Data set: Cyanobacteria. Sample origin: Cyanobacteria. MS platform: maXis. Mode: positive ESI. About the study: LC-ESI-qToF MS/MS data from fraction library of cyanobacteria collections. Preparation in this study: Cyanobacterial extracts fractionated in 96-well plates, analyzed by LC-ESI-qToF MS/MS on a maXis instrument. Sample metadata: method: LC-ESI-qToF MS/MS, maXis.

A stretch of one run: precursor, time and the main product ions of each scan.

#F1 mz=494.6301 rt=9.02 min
492.532 14
491.543 16
459.281 16
435.384 18
430.890 17
419.177 16
385.239 14
344.877 15
305.237 14
288.920 100
271.180 13
243.936 13
226.950 58
185.152 18

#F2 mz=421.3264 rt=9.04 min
419.277 100
419.230 51
397.111 62
352.895 48
346.709 46
332.307 49
288.917 66
226.946 50
195.004 54
158.976 63
157.084 53
149.033 61
140.965 53
140.144 44

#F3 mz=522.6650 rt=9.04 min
520.982 64
520.579 100
520.305 61
482.828 59
464.517 64
453.182 64
405.847 79
384.962 63
291.132 61
270.317 84
236.154 69
184.884 53

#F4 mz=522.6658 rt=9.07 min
520.579 63
519.583 38
519.338 54
490.304 38
478.417 37
463.252 39
433.335 38
424.342 37
423.341 57
390.692 36
365.275 38
320.865 100
173.162 38
149.838 38

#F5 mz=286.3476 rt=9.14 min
284.295 100
283.067 22
276.026 22
246.018 19
243.300 20
229.164 22
220.933 65
216.920 19
200.929 22
190.084 20
173.107 25
153.005 20
130.111 22
52.037 26

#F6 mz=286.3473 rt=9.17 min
284.294 100
250.316 30
243.129 36
222.905 36
220.932 40
203.911 44
155.172 31
135.116 33

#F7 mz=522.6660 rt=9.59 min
520.580 88
506.542 38
498.494 41
479.998 37
320.966 44
320.863 45
318.173 40
316.394 40
271.324 45
270.310 100
262.919 41
243.945 39
208.945 36
184.899 48

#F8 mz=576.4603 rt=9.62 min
574.939 56
574.904 100
574.545 53
574.399 77
573.426 64
573.388 92
507.273 70
448.268 56
439.747 52
389.225 68
306.893 73
301.214 74
260.891 52
226.950 52

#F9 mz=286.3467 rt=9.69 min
284.340 100
284.285 67
268.295 54
265.082 66
247.871 70
245.870 55
219.928 64
192.144 60
190.989 54
71.926 55

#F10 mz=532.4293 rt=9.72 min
530.381 94
529.405 89
521.865 100
521.369 52
497.056 63
464.726 52
457.245 45
398.253 51
276.151 47
226.953 69
184.792 52
173.151 45
166.088 44
158.962 85

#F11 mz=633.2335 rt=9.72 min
631.430 43
498.916 44
430.968 21
430.910 61
371.168 33
363.926 20
362.923 71
305.175 20
288.922 35
249.117 24
226.948 100
226.763 25
159.113 21
158.963 32

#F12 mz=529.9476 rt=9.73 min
527.319 58
521.876 65
521.376 100
519.859 53
498.899 53
497.162 65
483.348 56
399.131 54
341.353 73
320.175 57
280.897 60
255.286 63
232.128 53
221.140 62

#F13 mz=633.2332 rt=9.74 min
631.441 39
537.241 18
533.336 20
532.845 20
532.358 30
498.894 37
469.915 19
430.914 100
362.925 91
288.918 31
260.145 18
226.951 94
185.079 22
158.963 49

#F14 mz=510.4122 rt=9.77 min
508.579 100
508.373 9
507.860 7
499.846 8
499.354 9
442.875 11
419.800 7
417.760 7
374.207 8
345.269 8
296.196 7
226.953 9
210.118 8
151.147 7

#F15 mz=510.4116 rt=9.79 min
508.865 5
508.580 100
508.368 6
507.367 9
474.790 5
450.487 6
443.222 5
415.232 5
397.231 9
373.899 5
330.738 6
323.929 6
308.896 5
226.952 9

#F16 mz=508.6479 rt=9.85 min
504.524 36
499.350 39
439.144 39
438.146 38
397.220 34
372.159 45
371.156 72
329.237 36
306.899 100
294.954 34
288.918 37
260.107 37
242.282 38
226.955 43

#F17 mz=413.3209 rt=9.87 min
411.474 51
411.307 17
411.083 11
410.472 100
392.216 12
372.160 12
371.831 12
371.161 52
353.909 15
342.240 15
323.184 13
277.064 12
191.053 11
153.052 13

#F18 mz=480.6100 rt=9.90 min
478.530 100
478.278 45
473.580 52
455.480 54
444.303 59
437.280 52
413.260 82
396.986 50
298.990 45
294.971 45
284.816 50
256.256 44
226.949 43
225.091 46

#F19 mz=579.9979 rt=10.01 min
577.456 59
576.874 80
576.378 100
571.932 62
502.504 95
480.546 59
474.265 64
447.906 59
442.852 62
220.936 63
185.136 82
181.115 59
158.966 78
153.057 75

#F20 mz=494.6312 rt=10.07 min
492.546 38
491.378 20
450.089 20
430.911 21
393.292 18
362.926 48
357.148 28
305.129 21
294.939 25
270.311 26
226.950 100
155.099 18
144.073 20
90.977 23

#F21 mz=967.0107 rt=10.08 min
496.569 14
496.301 11
495.570 14
495.305 18
494.564 100
493.559 5
492.878 6
492.253 5
362.924 6
320.866 5
307.163 5
288.920 7
230.829 6
226.950 9

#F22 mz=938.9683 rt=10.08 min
702.858 6
658.231 6
538.279 6
523.582 6
468.542 14
467.536 44
466.533 100
466.396 6
446.487 6
362.933 6
292.866 6
287.077 6
226.949 15
177.955 6

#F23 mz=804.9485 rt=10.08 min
709.601 11
495.297 10
492.792 9
484.968 11
430.909 14
414.268 30
413.266 100
411.491 9
321.205 9
303.148 10
301.141 14
227.948 9
226.948 25
210.172 10

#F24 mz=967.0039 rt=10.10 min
835.762 11
830.718 10
692.852 14
573.546 11
496.575 15
495.567 27
495.301 31
494.563 100
473.472 11
365.671 12
320.877 12
294.940 11
226.954 36
71.928 12

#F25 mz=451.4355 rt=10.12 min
449.352 23
449.203 45
413.260 100
411.167 33
385.239 39
382.992 38
301.127 48
271.133 34
264.920 44

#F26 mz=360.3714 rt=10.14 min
358.354 41
358.313 20
338.761 20
319.271 24
294.943 21
290.208 31
280.083 24
267.256 24
261.137 20
244.959 22
227.953 23
226.951 100
176.971 23
158.962 61

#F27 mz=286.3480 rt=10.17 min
284.295 100
268.293 4
266.284 7
260.893 4
245.870 5
244.882 4
220.927 4
219.026 5
217.788 5
182.016 4
176.950 5
175.869 5
114.045 4
103.078 4

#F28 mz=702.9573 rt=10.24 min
701.396 8
568.869 8
566.885 30
499.906 6
498.899 16
468.801 8
466.544 8
434.848 7
430.912 100
404.908 8
362.921 22
294.932 10
226.950 32
158.963 12

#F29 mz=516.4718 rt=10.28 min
472.379 5
447.274 6
446.237 6
417.313 13
381.288 8
361.198 6
334.262 7
333.254 32
333.020 6
332.254 100
226.977 5
226.946 19
207.133 39
128.953 7

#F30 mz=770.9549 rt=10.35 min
702.865 19
700.728 13
634.880 22
566.890 46
499.902 16
498.898 57
430.912 33
399.859 11
362.926 54
300.151 15
242.927 13
226.950 100
158.963 40
151.142 11

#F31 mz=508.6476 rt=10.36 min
505.347 84
500.906 69
474.798 48
439.152 55
388.861 52
320.852 55
318.795 54
306.898 76
301.097 55
285.334 49
267.141 49
256.291 100
226.952 57
158.961 76

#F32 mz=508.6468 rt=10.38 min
506.360 45
505.348 45
467.241 34
453.780 38
446.955 41
442.875 37
440.148 34
372.164 36
371.166 55
330.232 36
306.894 100
226.949 62
188.108 33
123.910 41

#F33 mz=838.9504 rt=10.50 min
770.860 14
702.855 21
634.888 11
566.888 23
506.349 6
498.903 17
487.144 6
430.910 16
388.855 6
378.902 6
362.925 14
298.914 6
226.952 100
158.962 11

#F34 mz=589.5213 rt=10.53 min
587.401 100
553.895 40
527.323 35
524.826 47
474.507 40
463.335 40
388.841 58
320.858 43
252.873 75
249.107 34
185.954 34
184.890 57
141.048 37
125.058 39

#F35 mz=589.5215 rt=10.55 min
587.400 97
587.346 75
554.355 77
463.394 85
415.920 83
388.860 94
310.837 74
306.902 68
281.892 68
252.875 99
251.122 78
226.952 100
171.062 77
158.969 71

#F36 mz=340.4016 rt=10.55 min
338.338 62
338.290 76
321.307 66
303.296 86
301.180 76
281.829 88
223.244 100
163.145 78
123.117 98
109.996 70

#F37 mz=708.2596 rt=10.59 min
704.867 43
641.143 45
541.896 44
494.559 67
439.156 45
404.922 39
371.155 65
361.270 38
311.922 43
273.186 40
227.951 43
226.950 100
200.974 43
160.967 42

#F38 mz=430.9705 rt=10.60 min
429.309 17
429.278 8
428.250 12
428.221 10
371.290 7
320.863 7
265.961 8
228.951 10
226.950 100
184.893 10
160.925 8
158.963 25
149.021 6
94.066 8

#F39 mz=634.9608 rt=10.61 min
633.399 12
627.489 10
434.827 10
431.914 15
430.911 100
363.930 15
362.975 11
362.930 21
345.698 9
319.037 11
292.930 9
280.943 10
226.949 69
158.960 55

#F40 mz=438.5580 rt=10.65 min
436.493 60
406.720 60
406.207 66
382.435 76
372.171 100
371.164 91
314.858 66
313.180 59
232.901 63
226.947 62
214.246 53
186.898 78
185.891 65
184.887 85

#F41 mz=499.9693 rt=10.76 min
496.576 17
474.889 9
430.929 13
388.848 10
364.928 8
362.931 32
332.136 8
294.937 11
227.950 11
226.950 100
185.887 10
184.888 17
158.964 45
133.982 8

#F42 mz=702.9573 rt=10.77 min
701.377 6
699.466 6
634.876 6
566.889 30
533.817 5
498.899 19
432.912 6
431.918 11
430.910 100
362.924 25
294.937 7
227.953 7
226.949 43
158.963 24

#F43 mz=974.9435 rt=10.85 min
838.842 26
770.854 27
702.864 29
566.899 18
525.629 11
524.600 14
523.599 36
522.596 48
498.903 27
494.565 13
430.912 24
362.924 39
294.941 26
226.951 100

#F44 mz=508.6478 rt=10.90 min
506.562 34
474.817 33
465.379 37
442.867 76
439.149 49
392.993 34
390.841 32
371.164 68
328.786 34
314.923 32
306.893 39
304.115 32
291.111 31
226.951 100

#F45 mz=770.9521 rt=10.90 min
702.851 11
634.879 28
566.883 31
543.695 10
498.897 39
430.915 62
383.234 10
371.170 12
362.921 29
327.236 10
294.940 17
226.951 100
201.248 10
158.963 27

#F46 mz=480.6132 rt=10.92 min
478.250 72
446.410 64
444.696 61
444.059 59
371.144 73
343.872 89
339.957 66
283.166 74
277.896 64
256.266 100
243.940 58
242.291 61
226.949 57
174.933 68

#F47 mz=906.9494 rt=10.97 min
839.847 8
838.841 21
770.853 36
702.857 36
634.879 43
566.885 9
498.902 22
430.912 27
363.919 9
362.925 23
351.219 8
310.184 8
294.939 13
226.950 100

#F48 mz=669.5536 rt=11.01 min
626.433 26
603.408 27
599.883 27
498.887 56
430.920 48
363.932 34
362.924 60
311.935 33
284.266 28
283.317 35
235.138 26
226.951 100
200.951 33
158.962 46

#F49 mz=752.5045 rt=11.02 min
750.414 12
749.651 14
712.387 35
711.379 58
710.383 53
709.380 100
693.334 13
631.431 11
513.991 13
495.571 13
447.896 13
362.937 12
226.949 24
158.961 11

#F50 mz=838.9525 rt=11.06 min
770.844 15
702.862 28
634.888 8
566.891 43
498.902 13
463.880 7
430.908 16
362.927 16
354.901 8
294.939 8
291.208 9
279.085 8
226.950 100
158.963 10

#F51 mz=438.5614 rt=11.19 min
387.276 23
372.168 36
371.163 100
370.833 20
322.858 26
293.158 21
270.313 42
254.031 20
252.871 22
243.227 23
215.258 31
214.245 25
158.954 20
140.052 29

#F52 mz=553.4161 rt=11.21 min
551.821 7
551.634 20
551.337 9
550.618 22
509.545 14
508.549 23
499.283 7
498.284 28
497.276 100
441.219 20
415.322 7
347.769 7
243.175 9
185.125 6

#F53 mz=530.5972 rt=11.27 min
528.558 25
528.085 24
495.857 20
465.215 20
444.986 19
420.790 19
362.930 47
319.042 21
294.928 25
227.946 20
226.953 100
200.955 19
158.963 23
148.093 24

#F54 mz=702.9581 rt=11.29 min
701.450 7
699.995 7
634.870 11
567.909 7
566.892 20
498.902 22
431.920 8
430.916 100
363.927 6
362.926 25
294.939 10
227.959 6
226.951 55
158.964 29

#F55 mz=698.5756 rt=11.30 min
696.641 11
639.594 9
634.869 11
566.890 32
430.914 60
421.083 9
362.925 25
311.292 11
261.104 9
241.024 10
226.952 100
158.962 9
157.084 10
150.122 10

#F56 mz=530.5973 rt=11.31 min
528.547 13
527.442 8
518.875 9
498.894 7
495.331 8
463.251 10
430.911 9
378.987 7
362.927 17
345.998 8
320.863 8
226.950 100
158.963 17
122.053 7

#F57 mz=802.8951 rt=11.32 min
634.858 16
603.505 10
498.902 19
430.909 42
362.929 31
336.940 9
305.856 12
294.938 12
263.119 9
228.955 14
226.950 100
193.049 11
163.030 10
158.961 20

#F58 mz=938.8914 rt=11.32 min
702.872 30
634.873 15
599.269 11
554.255 11
495.570 12
494.560 18
431.204 11
430.905 24
405.173 11
392.886 11
362.928 24
228.949 11
226.949 100
158.962 27

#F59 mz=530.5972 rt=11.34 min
528.156 5
430.923 8
423.405 6
405.374 5
362.936 10
346.221 6
320.870 6
318.799 5
294.934 7
264.134 8
226.950 100
201.790 5
159.970 6
158.964 22

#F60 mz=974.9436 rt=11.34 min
906.816 10
838.849 18
770.855 18
761.973 12
702.869 33
566.889 26
494.572 29
439.514 16
430.911 40
362.926 36
356.032 12
268.946 12
226.948 100
158.961 21

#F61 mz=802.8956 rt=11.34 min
702.862 16
634.878 28
566.870 18
557.302 13
541.146 11
499.903 18
498.899 23
430.915 34
430.829 11
388.846 12
362.928 34
270.969 12
226.950 100
158.965 13

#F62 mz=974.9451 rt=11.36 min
838.839 18
770.846 24
702.864 21
634.870 13
533.259 10
498.901 10
495.574 10
494.567 9
466.535 12
438.471 10
430.909 21
362.926 28
226.951 100
158.958 13

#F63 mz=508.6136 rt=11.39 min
506.555 50
506.516 36
490.469 35
439.149 78
371.161 47
326.336 32
320.866 44
306.885 41
284.326 37
284.295 71
257.269 35
256.261 100
249.151 31
226.949 73

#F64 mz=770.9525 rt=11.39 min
702.845 9
653.440 8
634.873 13
566.887 32
535.309 11
509.533 12
499.901 14
498.898 56
430.911 44
362.922 27
305.157 8
263.124 10
226.952 100
158.960 27

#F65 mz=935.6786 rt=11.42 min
932.203 14
770.859 14
702.853 14
660.808 14
579.259 17
566.904 21
551.222 17
534.257 23
504.240 31
498.891 15
430.909 14
362.914 21
227.953 15
226.950 100

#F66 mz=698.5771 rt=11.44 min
696.646 13
696.470 8
696.006 16
669.463 8
634.875 26
633.135 8
566.890 44
498.897 25
431.915 11
430.913 100
362.926 18
226.949 65
214.155 9
158.962 14

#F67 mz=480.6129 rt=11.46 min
417.281 47
408.792 43
333.196 37
300.987 39
256.254 41
254.279 49
228.267 37
228.231 37
226.950 100
226.254 43
210.901 46

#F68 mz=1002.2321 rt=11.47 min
770.846 7
702.881 7
702.848 13
524.613 7
509.543 9
496.565 9
495.569 36
494.564 100
456.826 10
430.917 22
362.924 17
320.859 12
242.928 10
226.952 32

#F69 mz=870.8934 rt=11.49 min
868.581 13
867.583 12
702.868 9
634.881 16
567.889 13
566.889 46
498.908 21
430.912 57
364.933 9
362.930 18
294.944 9
226.950 100
158.964 33
135.057 10

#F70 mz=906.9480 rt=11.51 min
904.566 18
903.569 11
838.837 16
771.838 10
770.845 48
702.856 55
634.873 67
566.887 43
499.904 22
498.904 16
430.914 34
362.927 61
226.950 100
158.965 15

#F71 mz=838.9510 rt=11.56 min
836.588 10
770.856 17
704.870 8
702.861 78
635.881 11
634.873 27
566.890 56
498.899 16
430.912 49
362.926 26
294.937 23
226.949 100
174.939 8
158.962 17

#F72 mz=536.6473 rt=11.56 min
534.558 51
533.838 51
520.586 54
494.535 93
492.540 74
374.935 51
340.361 89
306.901 63
286.289 50
268.956 50
264.115 54
257.264 64
256.264 100
226.957 56

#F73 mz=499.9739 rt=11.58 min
498.303 6
497.832 7
497.568 17
497.321 8
496.571 18
466.315 6
453.482 6
362.925 23
355.213 6
263.132 6
227.954 16
226.951 100
158.962 33
131.088 7

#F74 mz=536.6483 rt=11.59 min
534.364 35
495.506 35
494.526 100
494.496 52
420.802 37
396.430 38
335.818 34
325.814 38
284.289 76
282.285 35
265.967 41
265.269 40
136.058 33
133.848 33

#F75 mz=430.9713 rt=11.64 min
429.302 5
428.725 5
393.164 5
362.924 22
345.837 5
303.135 5
227.954 8
226.950 100
205.124 7
182.776 6
179.066 7
158.963 20
154.920 6
139.045 7

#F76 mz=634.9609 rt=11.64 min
633.416 18
633.098 10
632.120 11
558.830 9
498.897 11
431.915 10
430.913 57
363.923 11
362.925 100
294.935 11
276.103 9
226.949 96
158.963 58
63.892 10

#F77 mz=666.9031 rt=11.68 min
648.402 11
530.832 14
519.214 9
510.849 10
430.910 30
371.155 9
362.920 24
356.890 10
299.199 10
270.982 9
226.950 100
200.955 11
160.965 12
158.962 20

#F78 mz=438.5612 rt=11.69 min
396.047 81
377.158 81
372.258 83
343.681 100
315.376 70
301.237 83
236.957 80
234.939 76
223.041 89
159.018 87
144.033 93
135.030 80
103.900 80
100.079 72

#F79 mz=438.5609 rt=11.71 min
423.232 39
422.499 32
416.392 35
413.861 40
406.159 41
372.353 42
371.337 54
355.204 33
345.954 47
305.131 35
216.751 32
159.040 100
140.120 34
138.005 32

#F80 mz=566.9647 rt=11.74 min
564.892 11
530.791 6
523.833 6
499.140 10
433.135 7
431.123 45
393.361 5
365.115 5
364.103 8
363.103 100
295.084 39
228.063 7
227.061 96
159.040 34

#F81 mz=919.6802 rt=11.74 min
719.707 20
604.576 19
592.542 19
579.565 27
578.571 32
534.526 28
506.516 21
505.465 19
499.144 23
478.495 20
477.497 31
475.445 20
431.125 37
227.060 100

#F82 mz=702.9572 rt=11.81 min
699.320 17
670.793 7
669.835 7
665.278 7
567.161 15
499.142 27
494.796 8
431.120 59
363.100 25
311.112 6
295.083 14
227.059 100
159.039 24
54.931 6

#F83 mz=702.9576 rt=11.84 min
700.819 8
699.825 15
699.323 7
635.186 15
568.175 6
567.160 24
499.141 29
432.121 13
431.121 100
363.100 40
295.081 17
229.067 11
227.060 54
159.041 37

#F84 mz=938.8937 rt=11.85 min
923.971 53
865.947 32
643.565 36
627.561 49
599.552 38
586.543 34
585.517 56
558.488 67
557.486 55
514.483 43
499.447 50
431.115 41
363.098 69
227.062 100

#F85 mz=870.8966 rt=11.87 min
868.211 15
867.972 24
703.235 9
635.174 11
567.164 19
499.140 15
466.415 9
401.084 9
365.105 11
363.100 12
325.373 8
227.059 100
176.784 15
159.039 23

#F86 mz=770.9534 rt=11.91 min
703.204 9
637.190 6
635.182 31
568.157 8
567.163 45
500.147 13
499.142 58
432.129 7
431.118 44
363.101 53
295.081 9
228.052 7
227.059 100
159.039 21

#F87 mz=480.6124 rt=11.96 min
478.770 66
478.724 68
478.478 69
477.471 100
474.437 76
450.463 82
449.272 77
426.691 69
409.225 66
340.838 92
297.035 71
244.061 87
211.141 81
94.983 64

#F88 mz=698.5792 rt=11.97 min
683.552 7
666.727 8
635.195 7
567.168 23
561.143 7
559.117 9
499.148 16
431.120 35
363.101 40
295.080 11
228.058 11
227.059 100
213.188 7
159.039 25

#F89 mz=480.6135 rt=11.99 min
479.005 61
478.766 74
477.482 100
448.501 59
445.513 82
438.671 65
432.521 64
429.954 59
371.348 65
367.269 55
283.263 69
259.315 82
244.056 95
227.068 57

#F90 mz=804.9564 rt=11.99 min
803.266 12
681.966 13
635.175 40
567.171 13
499.142 22
431.121 33
363.103 37
296.085 11
295.079 15
249.225 11
235.244 19
227.062 100
159.040 16
135.160 11

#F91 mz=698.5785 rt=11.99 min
695.911 15
567.163 33
452.129 9
432.116 14
431.123 44
367.078 8
363.100 21
353.067 8
335.249 8
311.011 7
295.084 8
227.061 100
227.022 8
159.038 30
